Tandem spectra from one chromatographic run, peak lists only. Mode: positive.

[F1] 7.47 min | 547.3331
mz_array = [83.0493,95.9309,111.0441,146.8427,194.9999,251.0263,269.0366,269.0656,275.2783,366.8709,403.7166,544.7333,547.3354];
intensity_array = [3,2,100,2,29,21,93,5,3,2,3,2,5];

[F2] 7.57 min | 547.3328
mz_array = [104.9680,111.0442,123.0866,178.9597,194.9996,223.2117,251.0259,269.0364,299.7455,381.7166,440.4590,518.1586,519.1691,521.3855];
intensity_array = [4,88,2,2,27,2,21,100,2,2,2,2,8,2];

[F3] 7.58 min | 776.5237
mz_array = [85.0284,86.0969,113.0599,140.0686,142.1225,146.9819,201.9856,349.1989,461.2490,593.4619,689.4596,702.4908,717.4567,776.5250];
intensity_array = [4,3,4,3,4,3,2,24,15,3,100,7,3,18];

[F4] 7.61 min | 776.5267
mz_array = [85.0286,86.0965,142.1222,184.0743,349.1994,461.2501,689.4602,702.4937,717.4488,731.6000,776.5244];
intensity_array = [2,2,3,2,21,11,100,6,3,2,18];

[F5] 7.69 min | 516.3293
mz_array = [175.1113,202.1228,220.1335,220.8762,248.1281,266.1376,279.2600,344.1813,404.2016,442.3304,456.3071,516.3291];
intensity_array = [5,10,4,4,21,17,4,7,6,4,10,100];

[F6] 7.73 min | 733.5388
mz_array = [96.0487,125.0000,129.0624,184.0730,185.0773,343.9304,378.2615,394.2312,404.0703,660.5188,662.6432,733.5326];
intensity_array = [4,6,3,37,7,4,17,4,4,9,5,100];

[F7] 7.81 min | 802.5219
mz_array = [86.0968,140.0675,146.9818,184.0737,236.1494,458.9279,609.1531,619.4705,640.4769,667.4557,681.5364,688.1636,743.4680,802.5276];
intensity_array = [4,4,11,5,3,3,3,7,29,3,4,3,5,100];

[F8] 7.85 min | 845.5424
mz_array = [433.1865,461.1829,477.2135,516.2346,549.3973,637.0980,755.5086,783.5025,794.5401,799.5419,816.5044,827.5327,838.7199,845.5421];
intensity_array = [34,24,14,11,7,8,13,17,8,14,90,12,7,100];

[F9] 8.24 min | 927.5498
mz_array = [130.0864,456.1932,529.2089,571.2192,588.2258,589.2313,617.2281,631.2381,634.2303,649.2540];
intensity_array = [6,5,21,100,12,22,19,16,9,53];

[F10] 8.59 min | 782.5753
mz_array = [144.1016,154.9847,184.0734,236.1499,456.3695,474.3790,494.3135,512.3212,582.0551,637.3215,727.6595,750.5519,782.5772];
intensity_array = [17,5,24,100,27,37,5,15,5,7,6,66,88];

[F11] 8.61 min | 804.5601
mz_array = [129.1502,132.1566,153.9302,170.1748,236.1495,261.0203,276.7238,349.1981,461.2511,570.3025,717.4915,730.5272,731.5176,804.5515];
intensity_array = [3,3,3,3,5,3,3,34,12,3,100,7,4,18];

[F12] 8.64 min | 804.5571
mz_array = [236.1491,302.1525,349.1986,461.2488,518.1883,717.4915,730.5190,731.5151,804.5569];
intensity_array = [7,5,23,13,5,100,7,10,28];

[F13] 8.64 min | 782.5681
mz_array = [78.0942,81.0540,144.1024,184.0732,206.7541,236.1494,456.3683,474.3788,512.3234,693.5407,750.5530,765.5232,782.5627];
intensity_array = [3,3,13,11,3,61,13,25,9,20,37,10,100];

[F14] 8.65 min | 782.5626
mz_array = [144.1024,184.0736,236.1496,413.7439,456.3691,474.3801,512.3203,634.5024,691.5234,693.5427,747.5070,750.5526,765.5221,782.5602];
intensity_array = [5,10,48,5,12,21,7,5,5,17,9,31,14,100];

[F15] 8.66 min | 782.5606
mz_array = [144.1021,184.0735,236.1493,456.3744,474.3792,512.3253,634.5043,652.5067,675.5331,693.5392,747.5117,750.5502,765.5249,782.5572];
intensity_array = [5,13,23,6,13,8,6,5,4,20,5,21,9,100];

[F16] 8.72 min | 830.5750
mz_array = [78.0158,85.0285,103.9306,169.8632,174.1880,184.0734,349.1986,461.2508,490.3004,743.5059,756.5385,830.5783];
intensity_array = [4,5,3,3,3,4,23,15,5,100,8,18];

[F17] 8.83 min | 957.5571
mz_array = [82.9958,85.0521,85.8997,102.0708,182.0324,217.2599,351.1734,542.1796,571.4280,574.2059,615.2095,647.2352,665.2436,679.2661];
intensity_array = [3,4,3,4,4,4,4,4,4,17,20,100,4,17];

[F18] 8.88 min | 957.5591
mz_array = [85.0534,116.0351,118.0728,452.0546,478.1980,494.7421,515.1923,574.2067,604.2180,615.2125,647.2337,679.2578,724.5085];
intensity_array = [5,4,5,5,5,5,7,45,10,11,100,24,5];

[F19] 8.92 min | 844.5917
mz_array = [140.0676,193.9249,347.2190,387.2523,417.2970,459.2707,507.8098,699.5173,723.5176,727.5168,741.5157,757.5213,791.4177,844.5845];
intensity_array = [4,4,59,5,5,10,4,15,100,20,6,21,4,10];

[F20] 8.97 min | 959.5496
mz_array = [444.2117,545.2050,563.2144,575.2061,576.2095,579.2061,589.1894,605.2168,607.2047,621.2164,639.2307,648.2418,649.2361,681.2391];
intensity_array = [29,7,13,14,14,10,22,7,51,17,100,9,21,17];

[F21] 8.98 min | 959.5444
mz_array = [444.2122,507.2216,563.2112,575.2061,576.2065,579.2076,589.1941,607.2045,621.2170,639.2297,648.2346,649.2341,681.2394,959.5568];
intensity_array = [28,9,14,6,18,11,38,70,24,100,10,22,28,8];

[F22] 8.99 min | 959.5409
mz_array = [426.2000,444.2150,507.2246,535.2191,563.2143,576.2048,579.2073,589.1915,607.2034,621.2226,639.2301,648.2311,649.2371,681.2404];
intensity_array = [7,26,8,6,16,9,8,38,76,21,100,7,16,24];

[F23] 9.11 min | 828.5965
mz_array = [91.8704,113.0594,184.8378,226.7860,347.2197,459.2733,587.4277,625.6302,685.5082,725.5332,741.5278,746.1926,750.1378,828.5938];
intensity_array = [3,3,3,3,44,5,8,3,3,5,100,3,3,20];

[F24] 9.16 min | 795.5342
mz_array = [184.0744,251.0409,445.2387,634.4996,680.5071,795.5347];
intensity_array = [6,5,5,15,14,100];

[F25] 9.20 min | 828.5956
mz_array = [347.2188,358.7376,459.2699,587.4285,685.5043,725.5320,741.5274,769.5189,828.5922];
intensity_array = [28,2,5,7,4,4,100,5,21];

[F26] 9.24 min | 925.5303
mz_array = [105.9451,159.1009,214.8874,239.3028,295.8120,370.6771,497.1851,550.6400,556.1949,569.2017,629.2249,630.0142];
intensity_array = [3,5,3,3,4,4,16,4,100,9,74,4];

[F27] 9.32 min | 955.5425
mz_array = [513.1772,523.1575,550.1863,551.1910,555.1878,567.1867,572.1906,573.1982,595.1848,609.1968,627.2092,645.2196,677.2467,955.5450];
intensity_array = [54,44,2,4,100,4,42,5,5,6,76,40,8,2];

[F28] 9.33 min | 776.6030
mz_array = [138.1112,144.1019,179.0913,236.1492,319.3096,331.2626,428.3369,446.3482,494.9705,548.3940,566.4059,686.0773,758.5895,776.6022];
intensity_array = [3,11,3,72,4,8,13,37,4,9,10,4,7,100];

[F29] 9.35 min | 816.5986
mz_array = [127.0452,168.8978,456.3136,483.3046,695.5236,711.5201,729.5272,757.5182,816.5965];
intensity_array = [5,6,6,9,8,33,100,9,40];

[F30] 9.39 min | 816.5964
mz_array = [100.0293,201.8890,363.2492,371.2536,483.3079,610.0038,647.5390,695.5275,711.5186,713.5322,729.5280,757.5251,816.5972];
intensity_array = [4,5,6,9,10,5,5,7,25,11,100,16,56];

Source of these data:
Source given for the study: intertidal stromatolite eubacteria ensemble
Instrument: Q Exactive
Preparation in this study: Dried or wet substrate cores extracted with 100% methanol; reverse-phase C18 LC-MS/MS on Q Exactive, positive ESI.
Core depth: top
Material: stromatolite substrate core
Time: day 2
Extract: methanol (100%)
Method: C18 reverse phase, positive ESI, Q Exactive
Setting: Lower of pool
Title: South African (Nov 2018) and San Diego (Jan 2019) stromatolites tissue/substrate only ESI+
